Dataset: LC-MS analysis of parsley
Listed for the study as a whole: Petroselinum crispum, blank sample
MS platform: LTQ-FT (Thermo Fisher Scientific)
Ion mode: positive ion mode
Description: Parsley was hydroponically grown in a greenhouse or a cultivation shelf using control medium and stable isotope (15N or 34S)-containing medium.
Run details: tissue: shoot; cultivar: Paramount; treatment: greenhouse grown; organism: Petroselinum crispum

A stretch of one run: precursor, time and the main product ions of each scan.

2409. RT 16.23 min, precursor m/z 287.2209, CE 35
125.0557=100
123.9400=80
206.0118=78
269.1648=52
225.0080=26
241.2383=18
220.0207=14
255.2892=11
162.8288=11
223.0000=9
197.0574=9
278.0176=8
177.0428=8
214.9008=8
191.0338=8
187.0504=7
189.1104=7
127.0212=6
211.8869=6
242.0993=6
245.2068=6
194.1544=5

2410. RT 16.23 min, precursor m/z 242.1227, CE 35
223.9863=100
196.0796=51
224.9892=30
197.1241=25
128.0905=14
84.0086=14
189.0124=13
206.9309=10
143.9917=9
182.9741=8
206.2253=6
177.0608=4
129.1594=4

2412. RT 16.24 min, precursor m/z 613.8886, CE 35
421.0887=100
483.8630=71
269.0947=59
270.8347=52
538.4081=47
361.2342=47
422.0853=35
355.1023=31
578.0674=24
468.1837=21

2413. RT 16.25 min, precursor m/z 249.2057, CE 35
172.9619=100
114.8408=34
230.9662=29
232.0484=17
117.0058=10
187.0537=4
213.0293=4
202.8950=3
220.9695=3

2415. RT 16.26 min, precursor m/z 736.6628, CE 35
635.7881=100

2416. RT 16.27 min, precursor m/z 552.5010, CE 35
534.9906=100
372.0609=80
453.9387=69
418.1122=53
357.8583=44
360.0519=36
508.4069=34
276.1142=33
485.2590=30
209.9978=30
371.1610=30
506.1213=19
345.3539=18
456.1501=18
517.1509=16
243.1103=15
244.9192=14
164.8788=12
459.6843=11
184.0712=10
390.2542=8

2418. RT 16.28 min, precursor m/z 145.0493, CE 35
126.9419=100
99.0188=24

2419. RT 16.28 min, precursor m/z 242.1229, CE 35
224.1116=100
196.0487=64
224.9649=33
128.0921=18
197.0715=17
83.9536=16
144.0481=10
207.1254=6
177.0320=6
183.0349=5
214.1989=5
213.0940=5
98.0885=4
168.0783=4
158.0828=4

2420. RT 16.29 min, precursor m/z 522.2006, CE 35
324.9714=100
342.1320=32
504.9417=30
424.1423=28
504.0198=24
486.7807=20
485.7789=15
254.2356=13
281.1692=12
339.1022=12
387.9907=11
426.0387=10
340.0533=9
342.8558=9
253.2368=8
328.7178=7
450.8947=6
248.8476=6
162.9294=6
329.8911=4
288.9493=3
492.0699=3

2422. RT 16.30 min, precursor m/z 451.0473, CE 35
391.0571=100
432.8927=80
317.1426=63
365.6790=25
353.2020=22
245.0442=19
404.9192=16
288.9121=14
359.0019=14
369.7852=13
322.3117=13
352.4069=9
279.8274=9
344.8283=7
336.1929=7
406.0865=6
277.1739=6
316.2222=6
376.0710=6
287.8543=6
362.7775=6
224.9968=5

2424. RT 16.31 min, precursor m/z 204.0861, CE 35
168.0289=100
186.0109=70
113.9809=59
125.9961=52
144.9637=52
59.9533=46
156.0792=33
138.0366=23
158.0275=22
187.0688=20
95.9519=17
143.9226=15
84.9314=9
172.1582=8
150.0224=8
84.0301=6
127.0436=5
124.0482=5
161.9914=5
163.0181=3

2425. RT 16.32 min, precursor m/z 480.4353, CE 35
462.0285=100
303.2188=47
318.0730=45
434.0791=40
304.0994=35
411.3849=31
348.1136=28
464.2070=26
462.7183=26
230.2408=26
436.1290=25
382.1397=25
395.0299=24
444.5343=24
429.1099=23
289.1892=19
300.1104=19
334.0233=18
248.1613=18
374.0211=17
189.1283=14
239.0057=14

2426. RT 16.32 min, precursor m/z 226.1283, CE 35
208.8715=100
208.1833=95
162.9293=9
180.0308=5
190.0612=4

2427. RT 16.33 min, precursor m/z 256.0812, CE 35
124.0101=100
237.9365=6
212.1148=4
210.1448=3
130.1598=3

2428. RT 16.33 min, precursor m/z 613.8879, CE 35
484.0961=100
362.4407=26
433.9285=18
485.3902=18
595.2877=15
494.9977=11
554.0895=9
355.0687=9
597.2922=9
359.0835=8
270.9911=8
300.2640=8
357.2604=8
477.7745=7
437.2133=7

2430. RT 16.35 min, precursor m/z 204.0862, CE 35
168.0829=100
186.0108=68
114.0163=60
144.9848=58
59.9053=43
125.9780=39
156.0272=31
157.9958=31
95.9112=21
143.9506=19
187.0140=18
138.0116=14
84.9878=12
162.0738=11
126.9180=8
149.9155=6
163.0220=6
97.0603=5
172.0726=5
182.8931=4
176.0488=4

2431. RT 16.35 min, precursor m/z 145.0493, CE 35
126.9095=100
98.9326=23

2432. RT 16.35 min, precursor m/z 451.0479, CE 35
391.1694=100
433.0960=99
317.0219=56
353.1061=49
300.7878=18
406.7816=17
361.0115=15
280.0236=15
363.3792=14
418.8145=14
441.8036=12
435.3483=11
389.0163=11
405.1833=10
415.0946=7
259.1062=6
319.2650=6
215.9361=5
286.2910=5
376.0441=5
289.0564=5
224.9636=4

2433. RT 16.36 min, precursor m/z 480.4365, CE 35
461.9756=100
318.2053=41
351.0579=39
283.3034=38
382.0491=33
352.0825=30
381.2771=23
277.0527=22
444.4660=21
435.8790=21
304.3347=19
376.1844=18
268.2179=18
316.2084=18
319.2302=18
230.0714=16
417.9786=16
235.0685=14
344.8071=13
364.3025=13
282.2782=12
307.9651=11

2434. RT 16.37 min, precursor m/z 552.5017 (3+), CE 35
418.1036=100
245.1836=94
454.1755=92
370.7686=73
331.1562=51
419.1309=46
455.1191=40
492.9170=39
355.0502=33
334.8966=33
342.9363=26
423.5095=24
356.9431=24
315.9747=24
390.4713=24
263.2034=20

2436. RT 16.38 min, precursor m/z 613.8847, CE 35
516.0623=100
484.3438=65
330.9904=60
404.3007=36
431.2179=35
570.5629=28
595.2734=28
596.1586=27
355.0284=27
479.2891=27
437.9330=22
357.9457=19
597.1506=17
485.3755=17
289.9381=14

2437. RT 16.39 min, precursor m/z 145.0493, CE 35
126.9124=100
98.9296=25

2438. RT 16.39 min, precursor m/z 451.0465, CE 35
391.1195=100
433.1181=79
307.0514=26
317.1230=21
244.9139=18
360.9844=18
419.0714=16
404.7007=14
353.0635=11
416.0818=10
407.0476=8
364.9240=7
333.0681=5
275.1376=5
250.8051=4
304.9350=4
240.1251=4
322.0315=4
300.9881=4
405.3422=4
289.1901=3
242.9753=3

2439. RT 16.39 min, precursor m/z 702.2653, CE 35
536.3624=100
510.5671=70
360.0079=35
481.9072=29
512.2363=29

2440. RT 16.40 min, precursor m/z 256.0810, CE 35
123.9363=100
212.1254=4
210.1394=3
238.0578=3

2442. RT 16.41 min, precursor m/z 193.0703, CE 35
146.8575=100
156.9560=58
174.8478=24
129.0011=6
139.0777=4

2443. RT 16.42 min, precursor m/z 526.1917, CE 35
397.2335=100
300.2908=89
364.1670=78
508.5678=75
320.2344=60
507.1341=58
365.2908=42
290.9427=33
481.8908=31
479.8337=31
301.8372=31
392.1453=29
334.0965=29
443.1072=27
448.3666=27
374.7281=23
428.1213=23
334.8411=21
379.0726=21
345.9086=15

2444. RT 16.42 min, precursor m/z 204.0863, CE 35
167.9116=100
113.9276=75
185.9615=73
126.0096=53
59.9813=42
145.0433=39
156.0176=30
158.0292=27
137.9453=27
143.9055=20
187.0124=16
95.9423=15
84.8968=11
162.0471=10
149.9957=9
126.9939=8
162.9549=6
115.0857=6
96.9245=6
189.2287=5
83.9229=5
172.1700=5

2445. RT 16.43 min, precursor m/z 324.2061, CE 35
268.1297=100

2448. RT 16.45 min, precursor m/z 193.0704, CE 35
146.9838=100
156.8989=72
174.9213=30
164.8211=10
128.9564=8

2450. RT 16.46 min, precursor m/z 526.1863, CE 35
508.3469=100
351.7530=98
428.0009=73
481.9081=72
397.1791=54
365.2990=51
349.0797=49
314.3459=46
392.1544=38
472.3718=34
363.1028=31
256.3215=28
466.6553=27
438.2380=23
345.0066=23
490.0197=18
409.0845=16

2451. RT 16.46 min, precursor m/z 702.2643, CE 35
535.2469=100
536.2861=83
539.7799=47
572.6705=46
682.7181=35
569.4402=27

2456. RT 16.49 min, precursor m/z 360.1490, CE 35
325.8564=100
343.2032=86
343.9679=51
324.9795=30
316.9198=24
314.8603=18
270.7321=17
307.9308=13
289.9398=11
199.0264=8
226.9888=8
250.9778=6
181.0515=5
145.8880=5
254.9841=5
258.0357=5
277.2475=4
144.8941=4
261.9346=4
319.1797=4
248.1290=4
288.8241=4

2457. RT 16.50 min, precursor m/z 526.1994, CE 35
428.0375=100
508.1138=78
350.0276=75
376.2772=75
354.9172=64
370.0902=52
392.0610=42
444.9933=34
243.8494=30
397.1828=26
352.1948=25
349.2732=23
336.9558=20
439.2355=14
464.1240=12
299.9663=12
361.1890=11
308.0746=10
291.9405=10
508.9953=8

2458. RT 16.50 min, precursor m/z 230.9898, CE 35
183.8867=100
213.0777=98
185.0062=90
212.1866=84
143.0412=56
214.0560=49
168.8777=38
158.9312=36
167.9774=32
202.1790=27
202.9550=22
113.9488=19
158.0817=16
142.0918=15
114.9431=14
174.8597=11
146.9509=11
141.1442=10
130.0310=10
186.0986=9
170.0026=9
126.9998=9

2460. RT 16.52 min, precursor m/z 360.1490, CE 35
324.9749=100
342.2249=60
342.9871=57
324.3381=48
288.8250=24
198.0861=11
180.0232=7
162.8628=6
127.0204=5
276.8552=4
145.0032=4

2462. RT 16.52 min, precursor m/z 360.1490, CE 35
325.9980=100
343.0980=85
343.8599=66
325.2829=52
270.9297=23
317.1279=21
289.9108=15
307.1327=12
299.1718=8
280.9511=7
308.1650=6
294.1248=6
145.8521=6
164.1120=5
314.9224=5
181.0417=5
198.1399=5
279.3389=4
320.3190=4
329.1304=4
337.0420=3
277.8989=3

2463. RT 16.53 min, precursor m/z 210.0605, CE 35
192.8859=100
174.8793=5

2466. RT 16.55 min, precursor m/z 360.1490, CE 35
324.9090=100
342.9277=87
288.8003=19
324.1759=17
342.1405=11
306.6656=11
163.0887=8
179.9791=8
198.1264=8
341.3393=4
258.9931=4
315.1092=3

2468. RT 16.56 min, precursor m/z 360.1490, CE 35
325.7197=100
343.9431=44
343.1058=39
317.1235=26
270.8143=20
289.7853=11
307.9514=10
342.3882=9
273.1296=8
324.2050=6
314.8102=6
181.0993=6
307.0169=6
341.2088=5
259.7997=5
316.1468=5
147.1506=5
211.0813=4
180.2078=4
264.1030=4
294.0365=4
306.0636=3

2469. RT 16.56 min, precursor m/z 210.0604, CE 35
192.8134=100
174.9546=5

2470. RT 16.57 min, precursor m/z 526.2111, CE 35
428.0768=100
379.3472=60
484.3615=59
363.8676=45
508.8664=44
365.1671=43
507.9150=41
390.7559=37
305.8430=27
430.3091=26
418.0630=22
355.1404=21
394.0972=18
397.4814=18
247.2639=17
333.7572=17
489.1730=14

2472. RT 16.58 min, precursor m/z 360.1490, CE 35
324.8853=100
342.7843=97
324.2055=15
289.0765=14
306.9064=11
276.7093=9
127.0605=7
197.9308=6
323.1921=6
180.1268=5
341.3097=5
145.0625=4

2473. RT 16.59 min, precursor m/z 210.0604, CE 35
192.8345=100
174.8474=5

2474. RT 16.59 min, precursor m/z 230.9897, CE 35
184.9735=100
213.0358=84
183.8746=49
211.9078=47
213.9919=45
142.9946=40
169.0168=38
158.9694=29
126.9298=21
187.0384=20
202.9016=14
167.9730=13
189.0967=12
70.0045=11
170.9051=10
116.0473=10
186.0224=10
171.9673=8
141.1076=7
153.0969=7
199.0143=7
144.1334=6

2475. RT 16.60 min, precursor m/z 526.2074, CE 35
428.0491=100
373.8672=71
390.8845=65
351.2772=57
274.2616=54
383.9896=54
413.9835=37
257.2156=37
397.0707=32
391.7610=31
327.2305=23
507.6906=21
350.1561=21
360.8487=19
347.0169=18
287.0342=14
509.2912=12

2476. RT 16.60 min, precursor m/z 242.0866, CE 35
195.9933=100
224.0348=68
224.9206=39
128.0694=31
84.0220=23
197.0932=15
188.9089=14
144.0279=12
206.8909=9
168.0480=6
213.1463=5
183.0414=5
84.8995=4
177.0718=4
213.9643=4
158.0157=4
129.0230=3
206.2071=3

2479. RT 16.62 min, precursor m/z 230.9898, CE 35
185.0497=100
213.0934=74
212.1275=44
143.0394=43
183.9318=31
142.0795=27
214.1660=26
168.0516=20
168.8831=16
158.9570=16
114.9936=12
186.8826=9
113.9083=9
200.1455=7
202.8967=7
145.0743=7
70.0307=6
186.2263=6
141.1150=6
144.0437=6
193.9928=5
189.0303=5

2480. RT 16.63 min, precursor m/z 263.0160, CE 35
244.9225=100
217.0378=36
245.9399=23
228.0435=16
172.9007=7
206.1225=6
134.1413=5
215.0893=4
202.1865=3

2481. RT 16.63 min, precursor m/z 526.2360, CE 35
427.9599=100
397.2697=52
365.3266=45
508.0912=43
290.3479=36
207.1184=35
350.0059=34
355.1998=29
328.0847=28
346.2781=26
273.2109=22
391.9885=17
408.2812=16
308.2834=14
393.8909=12
434.9976=9
314.0709=8
482.2551=8

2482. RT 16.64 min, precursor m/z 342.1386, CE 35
118.0599=100
324.2836=34
314.3158=25
307.0503=6
325.3571=4

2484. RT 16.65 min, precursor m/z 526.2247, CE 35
392.0005=100
428.0173=85
508.1281=83
350.2455=69
352.0932=50
364.2375=46
334.2561=45
467.3596=33
437.1300=33
384.1396=24
365.3312=23
435.3531=18
255.9613=17
355.1144=17
402.9793=17
508.9225=15
311.9807=14
413.0618=13
380.2185=12
506.3449=11
351.0363=11
294.0356=11

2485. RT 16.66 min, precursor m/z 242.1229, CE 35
223.9594=100
196.0524=72
225.0192=53
197.1692=22
83.9295=21
128.0517=15
182.9812=13
143.9715=12
188.8943=10
206.2137=9
206.9536=9
176.9390=8
129.1634=8
213.1474=7
145.1018=5
168.1122=4
98.0912=4
205.1010=4
125.9641=3

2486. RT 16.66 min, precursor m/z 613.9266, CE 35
479.7586=100
436.0204=62
516.2683=33
466.4284=22
332.0352=22
271.0822=15
270.0047=15
594.9061=15
538.4368=14
595.5648=12
354.3038=12
484.1805=11
485.3841=9
220.7666=9
357.2596=8

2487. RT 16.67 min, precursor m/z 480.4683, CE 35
435.9447=100
433.9827=79
462.0177=72
305.1320=71
350.9999=64
463.1516=62
307.0876=54
303.2514=46
319.1922=42
435.2868=39
346.2906=37
289.1097=37
382.7651=34
317.8353=30
359.2148=29
266.0632=28
356.4005=21
464.4144=21
421.0251=21
341.0102=20
389.2324=19
305.7704=19

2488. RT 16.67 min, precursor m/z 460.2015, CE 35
297.7631=100
279.9148=47
442.0760=43
324.7515=42
415.0481=31
406.9215=26
392.9026=24
432.1514=22
144.8952=20
342.9595=19
345.2070=16
362.1329=16
248.7933=16
377.0930=12
451.6887=12
416.0347=11
288.8354=11
287.9406=10
262.8516=10
418.8496=8
341.0627=8
204.9103=8

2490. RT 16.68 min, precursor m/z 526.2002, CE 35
428.1691=100
508.1960=56
397.1487=42
392.0359=41
355.1444=38
350.1280=35
484.9711=33
349.4264=29
465.4236=27
334.2065=23
184.1722=23
379.1879=20
365.1391=17
467.2725=16
411.8942=14
364.3870=13
338.1337=11
317.9672=10
462.0731=10
343.1711=8
480.6938=8
330.1650=7

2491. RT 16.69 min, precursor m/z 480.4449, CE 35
350.9903=100
462.0291=68
462.8502=48
383.1070=38
435.9793=30
420.7846=28
318.1300=25
299.1353=20
348.2144=19
463.9263=19
341.1208=18
444.2735=15
198.1289=15
269.2531=15
381.7299=14
243.8411=12
332.9884=11
361.3423=10
275.7510=10
191.1670=10
306.9348=9
300.1617=8

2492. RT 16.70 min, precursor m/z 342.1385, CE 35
118.0346=100
324.1855=36
252.1882=5
307.2260=5
124.1165=5
297.9521=4
174.8343=4

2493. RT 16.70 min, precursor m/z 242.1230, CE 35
223.9398=100
224.9079=61
195.9820=56
197.0788=22
128.1252=17
83.9215=16
183.0307=12
144.0163=11
207.0273=11
188.9548=11
177.0956=6
129.1177=6
214.0981=4
197.9697=4
98.0648=4

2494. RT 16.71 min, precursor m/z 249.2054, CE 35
172.9603=100
231.0035=43
114.9319=37
232.0498=27
116.9729=13
100.9606=7
175.0804=6
212.8309=5
203.0805=5
193.0856=4

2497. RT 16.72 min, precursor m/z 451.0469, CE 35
391.0269=100
433.0275=78
317.0471=44
353.1839=26
307.0178=20
289.1316=13
376.0830=9
365.2079=9
318.3552=9
388.7557=8
245.0717=8
310.0552=7
335.7987=7
360.8589=6
288.2383=6
265.0312=5
344.7473=5
322.3063=5
403.9231=5
358.7910=5
269.8449=4
371.1044=4

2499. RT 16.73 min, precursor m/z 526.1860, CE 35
339.7528=100
392.2754=77
354.1034=72
350.2036=66
364.9550=63
334.0101=40
437.2853=35
349.0198=30
354.7787=28
478.5568=26
243.0948=25
363.8715=24
482.0606=24
508.3122=21
332.0431=15
365.6511=15
490.8845=14
251.7336=11
300.2425=11
397.2878=10
